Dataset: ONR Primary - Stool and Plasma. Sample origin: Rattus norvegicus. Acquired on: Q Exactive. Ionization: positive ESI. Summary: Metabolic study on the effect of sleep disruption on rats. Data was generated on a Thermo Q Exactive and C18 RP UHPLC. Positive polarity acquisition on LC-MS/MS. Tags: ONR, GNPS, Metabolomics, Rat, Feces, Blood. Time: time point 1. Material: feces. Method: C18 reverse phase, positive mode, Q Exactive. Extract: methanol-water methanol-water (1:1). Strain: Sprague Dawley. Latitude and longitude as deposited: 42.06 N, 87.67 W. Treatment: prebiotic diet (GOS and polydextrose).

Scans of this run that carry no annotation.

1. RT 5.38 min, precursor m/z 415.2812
strong (>30%): 415.2788
medium (5-30%): 62.0024 95.0862 121.1017 147.1166 189.1281 237.0648

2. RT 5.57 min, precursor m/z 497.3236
strong (>30%): 497.3214
medium (5-30%): 50.3845 59.2300 59.7267 139.4548 154.7124 258.3562 282.3800 326.6069 479.3141

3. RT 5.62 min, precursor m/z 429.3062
strong (>30%): 429.3068
medium (5-30%): 70.9755 72.8751 81.0702 88.8960 93.0704 95.0861 107.0855 109.1013 119.0853 133.1006 135.1176 161.1322 203.1074 271.1821 309.1486 352.6767 389.3607

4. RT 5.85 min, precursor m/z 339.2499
strong (>30%): 339.2520
medium (5-30%): 67.0551 85.9433 114.0288 172.1010 299.6927 321.2576

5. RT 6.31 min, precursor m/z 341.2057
strong (>30%): 341.2062
medium (5-30%): 54.0770 59.9567 62.9825 78.9585 108.1121 124.0480 140.0363 179.9409 216.9587 218.1316 227.9446 323.1954 330.8316

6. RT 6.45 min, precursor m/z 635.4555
strong (>30%): 337.2050 355.2157
medium (5-30%): 319.1939 338.2082
weak (<5%): 356.2182 378.2327

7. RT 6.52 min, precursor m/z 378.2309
strong (>30%): 319.1943 337.2050 355.2156
medium (5-30%): 123.0443 149.0597 163.0759 243.0906 261.1007 338.2079 356.2187 359.2567 378.2325
weak (<5%): 134.9542

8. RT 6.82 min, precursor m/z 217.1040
strong (>30%): 217.1046
medium (5-30%): 77.8954 80.9482 135.1172 157.0264 197.9950
weak (<5%): 55.0577 80.0846

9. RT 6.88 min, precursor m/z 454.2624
strong (>30%): 80.9484 431.2467 449.2567
medium (5-30%): 291.1665 432.2517 450.2609
weak (<5%): 72.8883

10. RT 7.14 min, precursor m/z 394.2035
strong (>30%): 371.1880
medium (5-30%): 123.0440 351.1612 353.1767 369.1743 372.1911
weak (<5%): 107.9493 194.1894 354.1835 370.1876 375.2892 387.7409 394.2055

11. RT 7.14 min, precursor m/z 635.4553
strong (>30%): 337.2043 355.2153
medium (5-30%): 356.2186 373.2262 378.2300 635.4540
weak (<5%): 454.3149

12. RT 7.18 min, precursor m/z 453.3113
strong (>30%): 453.3115
medium (5-30%): 84.0812 116.8654 163.8226
weak (<5%): 51.8955

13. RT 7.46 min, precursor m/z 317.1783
strong (>30%): 317.1779
medium (5-30%): 176.0883
weak (<5%): 56.9655 71.0832 154.9851

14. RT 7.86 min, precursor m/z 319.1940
strong (>30%): 56.9655 319.1938
medium (5-30%): 270.7684

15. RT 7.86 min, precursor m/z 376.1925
strong (>30%): 335.1668
medium (5-30%): 123.0442 333.1509 334.1671 336.1707

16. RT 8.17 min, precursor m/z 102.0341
strong (>30%): 56.9655 59.0611
medium (5-30%): 59.9310 60.0451 61.0403 79.0184 88.0236
weak (<5%): 55.0549 58.0658 74.0607 74.0971

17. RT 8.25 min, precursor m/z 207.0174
strong (>30%): 115.9643 133.9746
medium (5-30%): 116.9721 165.1134 165.9909 184.0012
weak (<5%): 80.9483 83.0611 113.9638 124.0873 148.0867 156.9907 166.0983

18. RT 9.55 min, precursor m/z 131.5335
strong (>30%): 88.0048 97.0100
medium (5-30%): 62.9298 89.0025 98.0077 106.0153 111.0206 115.9645 116.9721 117.9596 121.9665
weak (<5%): 78.9994 100.0143 118.9679

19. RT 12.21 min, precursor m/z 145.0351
strong (>30%): 122.0194
medium (5-30%): 84.9602 97.0080 121.9663
weak (<5%): 102.9707 120.9807 140.0295 145.0352

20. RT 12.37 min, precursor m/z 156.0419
strong (>30%): 72.9377 90.9481 113.9639 131.9742 156.0420
medium (5-30%): 74.0971 108.9583 114.9670 115.9640 130.0629
weak (<5%): 73.9382 74.9383 132.9587 132.9758 133.9746 149.9850
